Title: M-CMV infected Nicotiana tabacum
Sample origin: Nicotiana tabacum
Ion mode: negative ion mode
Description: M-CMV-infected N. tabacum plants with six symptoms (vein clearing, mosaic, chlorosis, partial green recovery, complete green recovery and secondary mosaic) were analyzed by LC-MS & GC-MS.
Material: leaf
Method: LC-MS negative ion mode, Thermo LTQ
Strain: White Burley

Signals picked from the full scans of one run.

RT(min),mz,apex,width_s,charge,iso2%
4.17,612.6,1.2e3,4,-,-
4.17,510.4,1.1e3,4,-,-
4.17,452.5,9.8e2,9,-,-
4.17,575.3,8.8e2,3,-,-
4.17,278.3,7.5e2,9,-,-
4.17,683.5,7.3e2,3,-,-
4.17,728.3,7.3e2,4,-,-
4.17,453.3,7.1e2,6,-,-
4.17,742.8,6.9e2,3,-,-
4.17,966.3,6.8e2,4,-,-
4.17,204.1,4.8e3,3,-,-
4.17,449.2,3.1e3,2,-,-
4.17,205.1,2.2e3,6,-,-
4.17,693.8,1.4e3,3,-,-
4.17,338.2,9.4e2,3,-,-
4.17,592.2,8.6e2,3,1,-
4.17,732.9,8.2e2,3,-,-
4.18,363.0,4.4e3,2,1,-
4.18,389.1,2.8e3,5,-,-
4.18,654.1,1.8e3,3,-,-
4.18,341.1,1.7e3,2,-,-
4.18,699.5,1.3e3,2,-,-
4.18,367.2,1.2e3,4,-,-
4.18,943.9,1.2e3,5,-,-
4.18,678.5,1.0e3,3,-,-
4.18,495.3,9.7e2,5,-,-
4.18,831.5,8.6e2,5,-,-
4.18,679.6,7.8e2,3,-,-
4.18,688.7,7.6e2,3,-,-
4.18,618.6,7.3e2,5,-,-
4.18,462.1,7.2e2,3,-,-
4.18,717.6,7.1e2,5,-,-
4.19,411.1,5.4e3,4,-,-
4.19,154.3,5.2e3,3,-,-
4.19,446.9,2.3e3,2,1,-
4.19,459.4,2.3e3,2,1,-
4.19,365.2,1.9e3,4,-,-
4.19,943.1,1.0e3,4,-,-
4.19,753.6,9.2e2,7,-,-
4.19,878.4,9.1e2,6,-,-
4.19,721.6,8.2e2,6,-,-
4.19,718.6,8.1e2,3,1,-
4.19,290.8,7.6e2,2,-,-
4.19,701.7,7.6e2,5,-,-
4.19,586.9,7.0e2,7,-,-
4.19,561.7,7.0e2,2,-,-
4.19,866.2,6.9e2,5,-,-
4.20,801.4,3.9e3,2,1,-
4.20,153.1,3.6e3,5,-,-
4.20,493.4,1.1e3,6,-,-
4.20,313.4,9.7e2,5,-,-
4.20,664.1,9.2e2,5,-,-
4.20,324.3,8.6e2,12,-,-
4.21,803.4,3.9e3,6,-,-
4.21,323.3,2.3e3,3,-,-
4.21,543.0,1.9e3,3,1,-
4.21,389.9,1.5e3,3,-,-
4.21,864.5,8.7e2,2,-,-
4.21,312.4,8.6e2,3,-,-
4.21,309.3,7.0e2,5,-,-
4.21,405.3,3.4e3,2,-,-
4.21,433.2,1.5e3,7,-,-
4.21,392.6,1.1e3,3,-,-
4.21,416.4,7.4e2,4,-,-
4.21,275.2,7.2e2,3,-,-
4.21,386.6,7.1e2,5,-,-
4.22,421.3,1.1e3,5,-,-
4.22,616.6,9.7e2,7,-,-
4.22,443.2,8.3e2,3,-,-
4.22,599.6,8.1e2,6,1,-
4.22,934.5,6.9e2,4,-,-
4.23,804.4,2.0e3,5,-,-
4.23,356.9,1.2e3,2,-,-
4.23,608.4,9.0e2,1,-,-
4.23,671.6,8.9e2,8,1,-
4.23,489.3,8.5e2,4,-,-
4.23,513.3,7.5e2,15,-,-
4.23,467.3,4.0e3,2,1,-
4.23,203.1,2.8e3,2,-,-
4.23,427.2,9.8e2,4,-,-
4.23,490.7,9.3e2,9,-,-
4.23,424.7,8.8e2,4,-,-
4.23,464.8,7.9e2,4,-,-
4.23,268.5,7.4e2,5,-,-
4.24,376.3,1.2e3,3,-,-
4.24,625.6,9.7e2,3,-,-
4.24,429.2,8.7e2,3,-,-
4.25,819.5,2.6e3,3,1,-
4.25,434.3,1.1e3,5,-,-
4.25,518.5,9.2e2,5,-,-
4.25,355.0,9.0e2,6,-,-
4.25,202.1,8.0e2,13,-,-
4.25,768.5,7.1e2,2,-,-
4.25,415.1,6.9e2,11,-,-
4.25,590.7,6.9e2,11,-,-
4.25,277.1,6.9e2,5,-,-
4.26,250.3,2.2e3,4,-,-
4.26,319.7,1.2e3,3,-,-
4.26,702.6,8.7e2,6,-,-
4.26,478.8,8.1e2,3,-,-
